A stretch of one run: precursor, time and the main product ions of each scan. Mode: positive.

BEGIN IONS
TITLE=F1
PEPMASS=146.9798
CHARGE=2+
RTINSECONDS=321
58.5224 15
58.6790 15
58.8034 14
61.4941 24
62.2966 21
62.3651 20
62.8412 19
63.5317 20
64.2332 13
64.5173 18
64.9278 100
69.0341 62
78.3568 30
82.5235 16
84.5946 15
88.4569 27
93.0832 15
100.6426 19
123.9643 63
133.9954 16
152.8395 15
END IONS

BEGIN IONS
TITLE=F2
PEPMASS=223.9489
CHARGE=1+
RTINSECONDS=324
88.0221 70
200.9335 100
212.2091 23
212.2340 5
221.2121 4
223.9502 11
END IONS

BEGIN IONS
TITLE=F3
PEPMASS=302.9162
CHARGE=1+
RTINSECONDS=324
59.9339 7
66.8806 7
69.8943 7
72.9987 10
88.0220 100
133.9925 7
157.8992 7
185.0276 7
201.9411 13
212.1969 35
212.2224 21
239.9942 9
END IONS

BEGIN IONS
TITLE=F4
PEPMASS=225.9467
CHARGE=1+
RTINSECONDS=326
56.0504 4
88.0221 65
90.0180 9
202.9313 100
213.8701 17
225.9469 12
END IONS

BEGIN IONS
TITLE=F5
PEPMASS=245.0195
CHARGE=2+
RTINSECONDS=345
55.4806 6
59.1646 5
60.4464 6
60.7068 7
61.6265 8
62.9778 7
66.4097 8
66.8574 7
69.9051 6
76.0221 6
78.3260 8
78.3578 9
84.6735 8
88.0220 39
88.4574 8
93.1505 6
100.6417 8
115.5377 6
119.9938 100
187.1528 7
201.3580 5
213.3654 32
END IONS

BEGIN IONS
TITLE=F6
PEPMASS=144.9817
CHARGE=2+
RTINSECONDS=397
58.6781 9
59.9347 9
60.0623 10
61.2299 18
61.6277 11
62.2071 11
62.9297 98
65.3806 9
69.4315 8
69.8935 11
78.3559 17
83.1579 10
84.6713 13
85.5030 10
88.4595 9
95.1614 9
100.6440 16
101.0295 9
115.5382 11
121.9663 100
133.9930 11
144.9814 12
END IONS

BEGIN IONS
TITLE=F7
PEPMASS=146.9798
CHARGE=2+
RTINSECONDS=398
56.2282 15
60.3179 19
61.6268 34
62.2089 23
63.2539 29
63.4622 18
64.1559 16
64.9279 100
66.9934 16
69.0342 46
69.8944 25
77.1613 14
78.3268 18
78.3600 30
78.9489 17
79.3812 16
84.6727 26
87.2677 22
93.0339 16
100.6449 20
123.9644 67
133.9974 22
END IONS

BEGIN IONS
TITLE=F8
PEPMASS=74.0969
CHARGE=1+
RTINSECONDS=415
52.2935 6
56.0503 9
56.6329 8
58.3087 11
59.5534 8
60.1902 9
60.8360 12
61.2286 8
61.6248 11
61.6280 14
62.2084 14
62.7046 17
68.3858 7
69.8923 8
74.0970 100
END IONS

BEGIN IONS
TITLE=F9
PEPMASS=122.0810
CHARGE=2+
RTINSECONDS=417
56.0504 100
57.0343 51
59.3018 54
59.8078 48
61.6263 48
62.0278 62
62.0872 44
62.2081 89
63.2539 73
63.8099 54
64.2324 47
64.5162 46
64.9457 51
67.6149 49
69.8917 84
76.6874 49
78.3567 91
84.6726 73
85.5021 54
86.3782 49
104.0711 87
115.5390 51
END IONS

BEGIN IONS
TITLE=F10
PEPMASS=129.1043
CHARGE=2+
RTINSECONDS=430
57.0528 5
58.3092 3
60.9668 3
61.2300 4
62.1637 3
62.2082 6
62.9776 4
69.8929 5
78.3565 5
84.6740 5
88.4557 4
88.4612 5
91.9413 3
92.0490 3
98.0781 9
100.0936 11
100.6477 4
101.0697 13
111.0813 62
115.5369 4
129.1046 100
133.9921 3
END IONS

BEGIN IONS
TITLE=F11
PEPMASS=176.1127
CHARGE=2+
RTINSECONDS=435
111.0813 22
129.1046 100
176.1135 4
END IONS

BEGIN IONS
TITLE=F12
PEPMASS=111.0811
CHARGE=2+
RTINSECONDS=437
55.0371 15
57.0525 16
62.2069 17
62.2102 13
62.2964 11
62.5684 27
62.7314 12
62.7512 15
65.0905 12
65.2326 13
69.8932 14
78.3556 10
78.3599 14
82.7487 13
83.0593 13
83.3714 11
84.6726 21
86.8205 11
88.4590 17
101.0697 50
111.0813 100
115.5377 14
END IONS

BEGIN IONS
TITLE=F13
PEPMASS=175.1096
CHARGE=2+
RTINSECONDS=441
57.7631 7
57.8232 8
60.4479 10
60.9675 10
61.2299 9
61.4941 7
62.2105 12
62.7054 8
65.7486 7
69.8929 10
70.9432 7
78.3572 17
82.5384 8
84.6773 8
88.4592 11
100.6474 9
110.0780 23
115.5397 7
128.1012 100
129.1045 11
133.9993 8
148.9415 7
END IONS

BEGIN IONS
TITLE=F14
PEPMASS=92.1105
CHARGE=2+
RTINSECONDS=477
56.0127 29
57.1052 40
60.3173 27
60.7063 26
61.7607 30
61.8935 36
62.0944 25
62.1638 27
62.2076 35
62.2967 32
64.0904 26
68.8822 23
69.3287 33
69.8928 31
73.2974 28
77.6514 28
78.3257 26
78.3588 41
78.7583 25
84.6723 49
92.1105 100
100.6456 27
END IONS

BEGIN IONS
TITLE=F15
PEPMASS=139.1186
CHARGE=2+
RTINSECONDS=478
56.1684 7
57.9444 11
59.3017 8
59.3499 7
61.3626 7
61.8924 8
62.2084 12
63.3931 9
69.8933 14
76.9370 8
78.3576 12
84.6703 9
91.4470 9
92.1107 100
96.9715 7
100.6499 7
133.9983 10
END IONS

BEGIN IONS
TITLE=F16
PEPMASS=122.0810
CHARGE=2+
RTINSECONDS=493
56.0501 100
57.0341 64
57.7027 39
58.6796 38
59.1276 31
61.0981 47
61.2303 61
62.2081 72
62.5021 30
62.6370 33
62.7065 47
62.9779 34
63.2534 46
69.8950 50
78.3597 70
82.3374 38
82.5422 32
84.6708 36
88.4608 41
115.5388 41
122.0816 54
END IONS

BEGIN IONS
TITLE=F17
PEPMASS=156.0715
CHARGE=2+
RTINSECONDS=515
60.0572 100
63.0180 71
77.0275 4
91.0399 8
107.0659 14
109.0636 51
138.0484 32
156.0714 8
END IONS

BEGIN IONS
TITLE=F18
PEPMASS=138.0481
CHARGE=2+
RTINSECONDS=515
52.3279 6
57.0526 9
58.8039 7
60.4460 7
60.8365 7
61.0024 18
62.2100 7
62.2977 6
63.0180 100
64.5179 7
69.8938 11
75.0133 8
78.3596 10
78.7595 7
87.2644 7
88.4570 8
89.0424 8
89.0873 6
91.0401 81
100.6456 8
115.5377 8
138.0480 16
END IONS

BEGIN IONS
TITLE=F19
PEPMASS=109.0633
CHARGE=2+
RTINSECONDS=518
55.8232 4
59.3002 4
60.0572 37
61.4940 5
63.0180 100
63.3931 5
69.8907 4
78.3574 5
88.4561 4
115.5338 5
END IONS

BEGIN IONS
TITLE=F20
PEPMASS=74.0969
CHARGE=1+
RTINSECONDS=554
56.6918 7
57.4634 7
58.5550 9
61.2285 15
61.2318 11
61.3609 9
62.2084 14
62.6378 10
62.7175 7
63.1167 8
63.8106 10
64.0918 11
69.8942 9
74.0970 100
END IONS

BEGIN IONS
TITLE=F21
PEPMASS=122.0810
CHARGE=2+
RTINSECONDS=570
54.0343 34
56.0502 100
56.2842 38
57.0343 59
61.0995 40
61.2302 95
62.4338 35
62.7065 40
62.7301 49
69.7513 30
69.8680 39
69.8922 40
77.0581 29
78.3591 38
78.3771 30
84.6713 48
88.4584 50
104.0712 55
115.5376 38
END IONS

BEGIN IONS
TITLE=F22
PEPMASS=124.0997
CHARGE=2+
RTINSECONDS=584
56.7497 6
59.0683 35
59.3008 5
59.5538 5
59.6794 7
60.9670 7
61.3626 5
61.4940 6
62.2075 8
62.7072 6
66.7065 7
69.8917 6
77.0917 100
78.3572 9
84.6696 8
86.3767 5
88.4594 9
90.4921 5
91.6874 5
100.6490 6
129.4590 5
133.9924 7
END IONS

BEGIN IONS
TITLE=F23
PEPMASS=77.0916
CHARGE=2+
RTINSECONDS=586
59.0683 100
60.0572 5
61.0650 27
77.0918 42
END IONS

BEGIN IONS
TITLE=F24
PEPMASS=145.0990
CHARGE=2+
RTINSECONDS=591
56.9264 11
58.8625 10
60.5131 11
62.2097 9
62.7034 11
62.9296 50
64.0897 10
69.8667 9
69.8903 16
73.9909 9
78.3542 11
83.0271 10
84.6722 14
87.2666 11
91.0301 10
98.0780 100
100.6465 12
115.5371 11
121.9662 44
127.0758 31
133.9935 14
145.0989 32
END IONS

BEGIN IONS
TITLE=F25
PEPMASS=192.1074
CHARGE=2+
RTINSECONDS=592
62.2080 4
98.0780 55
101.0696 21
114.0729 4
127.0759 24
130.0674 34
145.0993 100
156.0741 17
174.0847 54
192.1082 5
END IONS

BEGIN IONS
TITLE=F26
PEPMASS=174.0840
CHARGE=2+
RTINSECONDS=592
54.5930 6
57.0527 7
57.8237 6
60.5766 7
61.4949 8
62.2075 6
78.3560 6
78.3604 7
84.6730 7
86.5983 6
88.4570 6
89.7838 6
98.0780 13
101.0697 51
111.0649 12
115.5345 6
127.0760 37
130.0675 100
133.9928 7
156.0735 25
169.5317 6
174.0829 6
END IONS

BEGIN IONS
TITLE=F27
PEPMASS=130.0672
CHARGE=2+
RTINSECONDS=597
52.3443 11
53.4837 11
57.1697 11
59.5528 15
59.8059 15
60.5767 12
61.4956 16
62.2077 14
69.8937 18
69.9195 13
78.3570 17
78.3614 12
84.6730 17
88.4617 13
101.0694 100
105.3433 9
111.0649 13
130.0679 25
134.0012 13
END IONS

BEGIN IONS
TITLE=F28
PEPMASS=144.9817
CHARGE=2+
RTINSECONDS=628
54.3619 13
58.3102 10
59.0509 10
60.4484 16
61.2284 8
61.6274 17
62.0846 9
62.0934 11
62.2054 12
62.2303 13
62.9297 100
64.8033 10
69.8911 9
78.3580 17
81.5512 8
84.3649 8
84.6718 12
87.2687 9
100.6466 13
115.5418 13
121.9662 97
133.9953 13
END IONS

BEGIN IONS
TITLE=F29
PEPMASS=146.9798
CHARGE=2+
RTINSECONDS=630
57.7026 19
59.1773 20
63.8060 18
64.9278 90
64.9464 21
65.8188 21
69.0340 66
69.8915 17
78.3588 37
84.6704 23
88.4585 23
93.1492 21
115.5406 20
123.9640 100
133.9962 20
END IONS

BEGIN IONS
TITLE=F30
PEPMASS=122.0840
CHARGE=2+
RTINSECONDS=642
75.0761 100
122.0844 9
END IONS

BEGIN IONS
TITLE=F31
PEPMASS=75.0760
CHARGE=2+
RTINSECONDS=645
73.0605 2
75.0761 100
END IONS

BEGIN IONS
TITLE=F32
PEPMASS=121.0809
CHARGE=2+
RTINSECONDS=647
62.2965 4
74.0728 100
74.0792 20
75.0760 12
78.3575 5
84.6705 5
88.4576 5
100.6441 4
121.0808 9
END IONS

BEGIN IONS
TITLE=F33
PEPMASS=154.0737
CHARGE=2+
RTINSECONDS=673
56.4003 4
60.0573 19
61.4945 6
62.2045 4
62.2079 4
69.8921 4
78.3572 8
84.6692 6
88.4588 6
88.8570 5
89.0553 100
89.7861 5
100.6479 5
107.0657 24
136.0633 16
154.0736 8
END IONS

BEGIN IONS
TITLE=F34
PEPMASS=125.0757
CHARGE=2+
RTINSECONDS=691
54.1288 8
57.5816 9
58.5555 7
59.0511 8
59.9552 7
60.0572 100
60.3183 9
60.9670 8
62.2073 11
62.7287 7
65.2342 10
69.8940 11
71.5124 9
78.0677 84
78.3599 10
84.6723 12
86.1553 7
87.2671 9
88.4579 14
93.1725 10
100.6912 7
END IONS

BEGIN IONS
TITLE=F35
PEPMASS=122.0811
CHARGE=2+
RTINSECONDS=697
56.0503 46
57.0342 17
58.3107 16
59.0518 16
60.4480 18
60.7067 23
61.6262 25
62.2085 26
62.5676 18
64.5171 16
69.8671 20
75.0762 100
78.3568 22
79.9251 18
81.1164 19
84.6686 20
85.8797 16
87.9439 18
88.4571 24
100.6435 18
104.0715 29
133.9986 19
END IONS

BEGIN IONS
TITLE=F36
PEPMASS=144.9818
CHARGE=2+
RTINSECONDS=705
50.6004 10
56.9770 8
61.8929 12
62.1630 15
62.9297 100
63.6706 12
64.0199 8
69.8904 10
77.0619 9
78.3246 12
78.3580 20
84.6679 11
88.1720 11
88.4580 15
93.1529 11
97.4723 10
100.6440 11
106.4514 10
115.4805 12
115.5333 11
121.9662 83
139.7267 10
END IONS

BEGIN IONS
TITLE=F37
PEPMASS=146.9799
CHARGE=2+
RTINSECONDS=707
54.1422 29
58.0644 25
59.1751 42
59.3018 28
59.8081 28
61.7606 33
61.8928 27
63.2539 25
64.9280 100
65.5242 28
69.0341 66
78.3562 42
78.9440 25
84.6694 43
88.4551 55
94.3984 27
95.2446 28
115.5327 28
123.9644 89
128.4046 25
133.9955 29
149.6799 29
END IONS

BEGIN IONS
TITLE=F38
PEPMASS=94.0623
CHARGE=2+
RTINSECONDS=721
57.5814 40
58.6785 52
60.7071 57
60.8355 59
60.8386 48
61.6267 100
62.0863 47
62.4327 44
62.7033 63
62.7065 39
66.8571 50
69.8899 45
75.3193 35
78.3550 52
78.3853 38
83.2980 40
END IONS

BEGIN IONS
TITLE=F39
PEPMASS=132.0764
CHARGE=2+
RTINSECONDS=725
60.8373 21
61.6265 38
62.6363 20
69.8655 22
69.8930 20
78.3534 22
84.6673 17
84.6724 26
88.4549 21
90.0553 100
91.6845 22
100.6435 21
132.0766 43
134.7117 17
END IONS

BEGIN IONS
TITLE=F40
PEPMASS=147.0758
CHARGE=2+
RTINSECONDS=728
55.8656 26
60.5754 27
60.7060 32
61.0982 43
61.3623 38
61.8956 32
62.2078 46
62.2959 39
62.7063 34
64.9280 71
69.0345 50
69.8931 42
78.3567 49
84.0449 100
84.6682 45
88.4573 31
100.6444 30
102.4878 26
115.5334 31
123.9644 65
131.0852 27
165.0211 33
END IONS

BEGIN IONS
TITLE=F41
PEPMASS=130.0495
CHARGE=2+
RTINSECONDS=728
52.3609 4
56.0503 8
59.3654 4
59.8057 5
60.4455 4
60.4486 5
61.4935 6
62.2063 5
62.2971 5
62.8402 5
63.5319 5
64.5190 5
69.8935 7
78.3592 8
84.0449 100
84.6694 6
85.7225 5
96.5508 4
99.8161 4
100.6919 5
130.0496 12
133.9950 6
END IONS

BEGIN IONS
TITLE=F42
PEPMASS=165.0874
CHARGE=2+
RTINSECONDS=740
58.6782 5
58.8028 7
59.8079 6
60.0572 7
61.4936 6
62.2062 5
62.2094 5
62.2956 5
63.5316 6
64.5166 5
66.5573 5
69.8949 10
78.3592 10
84.6711 12
89.0680 20
90.6485 5
91.6845 6
100.0559 10
100.6465 7
102.0713 8
118.0792 100
165.0873 21
END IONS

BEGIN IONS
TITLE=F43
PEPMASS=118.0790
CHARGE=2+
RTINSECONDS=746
59.1761 9
59.3008 9
60.0572 26
60.9678 10
61.2292 9
62.1603 10
62.2068 16
62.4321 10
63.2549 11
63.8111 10
64.0924 10
66.7073 13
69.0101 9
78.3592 10
84.6717 13
87.0528 13
88.4588 14
89.0683 75
89.0841 10
100.0559 46
100.6442 11
118.0792 100
END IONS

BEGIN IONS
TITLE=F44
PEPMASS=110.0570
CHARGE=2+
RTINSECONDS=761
56.0503 5
63.0488 100
69.8946 4
78.3585 6
83.0609 13
84.6710 5
88.4577 4
92.0468 9
93.0450 8
END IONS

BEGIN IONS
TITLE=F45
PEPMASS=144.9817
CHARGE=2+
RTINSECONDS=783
59.1747 11
59.8080 12
61.3611 10
61.6285 12
61.8933 16
62.2069 16
62.7281 11
62.9297 100
63.3917 12
63.8101 12
67.4621 12
69.8917 11
71.6835 13
78.3278 10
78.3564 24
84.6678 12
84.6730 13
88.4569 20
100.6447 16
115.5351 13
121.9662 92
157.2561 15
END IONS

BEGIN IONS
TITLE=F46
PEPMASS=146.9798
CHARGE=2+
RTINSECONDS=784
56.6344 26
58.3097 23
59.5530 21
60.8374 34
61.6275 34
62.2060 35
64.2337 21
64.5160 28
64.9278 100
69.0341 68
78.3254 27
78.3538 20
78.3588 44
78.3890 22
84.6722 29
88.4588 39
92.6564 18
98.0985 19
100.6459 29
123.9642 64
155.9321 22
END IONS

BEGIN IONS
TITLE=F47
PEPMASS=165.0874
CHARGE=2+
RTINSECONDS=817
53.5215 9
58.3108 13
59.4274 14
60.3824 10
60.4473 19
60.5775 10
61.6277 11
62.2077 13
66.8588 9
69.8919 10
69.9184 10
78.3574 15
79.5338 13
84.6699 10
88.4597 16
89.0681 14
100.0561 10
115.5343 10
118.0793 100
133.9955 11
157.2609 9
165.0876 31
END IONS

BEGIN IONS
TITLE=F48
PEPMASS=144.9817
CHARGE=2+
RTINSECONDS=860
56.9868 10
60.4470 12
60.7073 18
61.8917 10
62.2072 19
62.2978 12
62.7279 12
62.9297 100
62.9786 11
63.6713 16
65.1649 11
69.8909 13
78.3543 17
79.9240 11
82.9544 10
84.6699 15
87.7164 13
93.8947 12
115.5367 14
121.9662 85
133.9946 15
157.2552 12
END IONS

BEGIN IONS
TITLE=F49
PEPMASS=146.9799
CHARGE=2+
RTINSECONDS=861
55.8229 34
58.0668 27
59.1756 36
60.0617 27
61.4943 36
61.8933 39
62.1631 43
62.2080 50
64.9279 100
65.4574 26
66.7077 36
69.0341 67
69.8900 43
78.3235 32
78.3531 26
81.7882 26
84.6726 50
100.6434 28
114.3607 26
115.5319 35
123.9643 99
152.1364 29
END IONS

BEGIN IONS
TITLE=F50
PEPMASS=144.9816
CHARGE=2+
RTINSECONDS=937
59.1756 17
60.0605 13
61.8935 14
62.2086 13
62.7057 13
62.7293 10
62.9297 100
63.3922 18
69.8932 13
77.7505 16
78.3250 14
78.3586 14
84.6729 15
85.0684 11
96.9570 10
100.6424 13
121.9663 99
133.9924 13
136.8210 10
147.6620 10
149.8250 11
157.2572 12
END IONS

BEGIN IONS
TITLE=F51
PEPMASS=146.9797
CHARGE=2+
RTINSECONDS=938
58.3091 21
60.7058 22
60.8355 18
61.6262 21
62.1632 19
62.2049 24
64.9277 62
69.0340 60
69.8646 21
69.8902 22
78.3560 38
84.5054 19
84.6696 33
88.4588 20
95.0297 18
100.6424 22
100.6596 19
115.5356 20
123.9643 100
124.9260 18
130.2895 18
134.1211 19
END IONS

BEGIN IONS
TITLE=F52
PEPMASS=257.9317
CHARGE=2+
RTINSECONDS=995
52.2514 23
59.1754 36
61.8939 39
62.0860 23
62.2070 35
62.7035 29
62.7297 21
63.3928 29
67.4632 24
69.8940 27
71.9007 23
78.3550 29
78.3593 32
84.6673 28
88.4561 32
88.4622 20
100.6444 21
119.0524 20
119.2047 20
133.9960 41
213.0660 100
END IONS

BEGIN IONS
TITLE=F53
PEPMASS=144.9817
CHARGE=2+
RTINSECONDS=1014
53.8054 12
58.0226 12
60.8361 11
62.2064 15
62.2975 15
62.9296 100
66.5593 13
69.8683 15
69.8936 17
70.3906 11
78.3283 17
78.3586 23
80.3209 11
81.5184 12
84.6711 18
86.7378 12
101.8759 13
106.5893 12
115.5402 16
121.9663 92
123.8465 14
157.2666 12
END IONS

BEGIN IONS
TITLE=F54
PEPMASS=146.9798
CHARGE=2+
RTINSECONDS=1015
57.8238 26
58.6791 26
61.2300 35
61.4927 25
62.0868 27
62.1625 30
62.2069 36
62.4318 35
62.7039 39
63.8106 45
64.0921 40
64.9278 81
69.0339 97
69.8913 33
78.3581 47
84.6704 50
88.4569 32
89.7867 35
101.0301 28
104.4629 28
115.2083 27
123.9640 100
END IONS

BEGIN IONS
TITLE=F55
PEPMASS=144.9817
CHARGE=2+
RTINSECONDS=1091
58.3115 15
60.5120 15
60.7061 15
61.4937 25
61.6269 26
62.1623 16
62.2073 22
62.9296 98
67.3084 15
69.8937 18
78.3268 14
83.3706 16
84.2449 14
84.6697 22
88.4578 22
100.6471 21
113.5277 17
121.9663 100
133.9919 15
134.0024 13
147.9113 13
157.2583 20
END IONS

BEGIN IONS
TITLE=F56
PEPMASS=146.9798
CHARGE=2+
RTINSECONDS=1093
56.7507 27
57.8234 34
58.8026 36
60.5781 26
60.9019 28
60.9668 44
61.8929 31
62.2067 48
62.8408 41
63.2528 33
63.9031 30
64.9278 78
67.6157 39
69.0341 81
69.8897 26
77.8046 28
84.6682 42
100.6408 39
119.8871 31
123.9642 100
128.2056 27
END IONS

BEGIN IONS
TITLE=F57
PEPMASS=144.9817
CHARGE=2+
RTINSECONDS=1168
56.2345 10
58.4326 12
59.5537 11
59.8061 16
59.9336 16
60.7049 12
61.4952 12
61.8929 14
62.0874 12
62.2059 13
62.8402 11
62.9297 100
66.1121 11
69.1435 11
69.8936 21
78.3571 19
79.1455 13
84.6683 20
85.7215 11
115.5376 14
121.9660 76
133.9934 12
END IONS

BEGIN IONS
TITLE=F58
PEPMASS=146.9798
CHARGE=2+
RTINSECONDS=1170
53.9982 27
56.0056 26
60.0616 27
62.2065 43
62.4317 28
63.7391 27
64.9278 100
65.5258 27
69.0340 46
69.8919 37
74.9760 30
78.3580 62
84.6687 43
86.8246 32
88.4602 31
90.0218 33
91.9281 28
92.6566 27
100.6441 26
115.5368 27
123.9643 57
126.9500 27
END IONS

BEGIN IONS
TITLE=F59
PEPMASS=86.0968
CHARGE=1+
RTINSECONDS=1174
59.0522 3
60.9660 2
61.9080 2
69.0706 7
69.8914 3
86.0969 100
END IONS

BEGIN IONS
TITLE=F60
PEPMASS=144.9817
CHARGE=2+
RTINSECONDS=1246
50.6022 11
57.5824 15
61.2279 18
61.2310 18
61.6275 16
62.2050 11
62.7043 17
62.7075 14
62.9297 100
65.2341 11
65.3802 14
65.5270 12
69.1431 13
75.2325 14
77.4319 13
78.3564 29
81.7208 14
84.6697 16
86.1591 12
88.4579 17
100.6463 16
121.9663 98
END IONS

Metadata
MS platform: Thermo Q Exactive Orbitrap
Preparation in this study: Retinas extracted in 80% methanol with isotope-labelled amino acid standards, bead homogenized, dried, reconstituted in water. Z-HILIC/pHILIC column, pH 9 gradient, Q Exactive Orbitrap with polarity switching.
Sample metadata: run type: standard; material: internal standard mix; chromatography: HILIC; SeQuant ZIC-pHILIC (150 x 2.1mm, 5um); sample source: Internal Std
Study: Exogenous L-serine supply protects against retinopathy of prematurity in a murine model
